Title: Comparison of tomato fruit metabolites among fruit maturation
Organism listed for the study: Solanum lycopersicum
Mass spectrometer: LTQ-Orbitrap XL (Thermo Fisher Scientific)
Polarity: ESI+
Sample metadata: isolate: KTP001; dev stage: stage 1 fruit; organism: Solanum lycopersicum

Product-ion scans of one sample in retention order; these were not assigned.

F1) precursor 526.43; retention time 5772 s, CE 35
327.12 100
508.98 60

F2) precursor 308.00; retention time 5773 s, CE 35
174.86 2
180.02 2
201.90 13
207.99 4
209.01 3
243.97 53
245.00 6
265.83 40
279.90 86
290.10 5
307.93 100

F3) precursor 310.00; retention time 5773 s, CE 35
201.92 5
203.99 9
208.02 2
209.03 3
243.94 16
245.27 5
245.94 35
247.09 6
267.85 42
281.92 89
292.17 2
309.91 100

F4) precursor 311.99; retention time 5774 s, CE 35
122.77 2
155.94 4
176.95 3
182.00 2
203.97 11
205.93 5
208.10 2
209.99 5
211.02 5
241.77 2
245.94 42
247.19 8
248.07 20
249.05 2
269.28 3
269.92 45
283.87 95
284.95 3
294.13 9
294.95 4
311.89 100

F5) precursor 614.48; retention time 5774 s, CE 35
309.04 2
371.08 3
415.12 100
448.30 4
449.15 9
596.51 4
597.25 18

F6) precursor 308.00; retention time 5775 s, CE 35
174.91 2
201.88 14
207.95 4
209.04 3
243.93 51
244.89 5
265.85 40
279.91 90
290.09 6
307.94 100

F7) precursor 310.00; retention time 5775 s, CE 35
201.94 5
203.90 10
208.02 3
208.93 2
243.97 17
244.95 2
245.92 31
247.05 3
267.96 42
281.94 93
309.86 100

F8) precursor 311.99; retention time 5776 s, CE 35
155.85 3
203.31 2
203.92 9
205.56 3
209.28 3
210.15 2
245.92 37
246.98 9
248.06 19
248.93 4
266.25 3
269.78 41
270.82 3
283.86 96
284.92 3
294.05 11
295.20 5
311.90 100

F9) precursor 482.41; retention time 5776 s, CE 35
283.13 72
465.11 100

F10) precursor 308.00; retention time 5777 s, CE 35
174.84 3
201.89 15
207.94 3
209.01 4
243.95 56
244.94 8
265.81 40
279.92 93
290.08 7
307.94 100

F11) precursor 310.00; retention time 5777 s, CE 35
176.93 2
201.89 3
203.92 9
207.99 3
209.01 3
210.00 2
243.94 18
244.99 3
245.98 33
247.07 4
267.83 37
281.91 91
292.12 3
309.89 100

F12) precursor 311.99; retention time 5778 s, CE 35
155.85 3
180.01 2
203.80 11
205.97 3
209.99 2
211.02 4
226.63 2
245.83 33
246.83 5
247.95 20
248.97 2
254.10 2
269.83 33
270.83 3
283.90 94
285.00 2
294.09 6
295.15 4
311.94 100
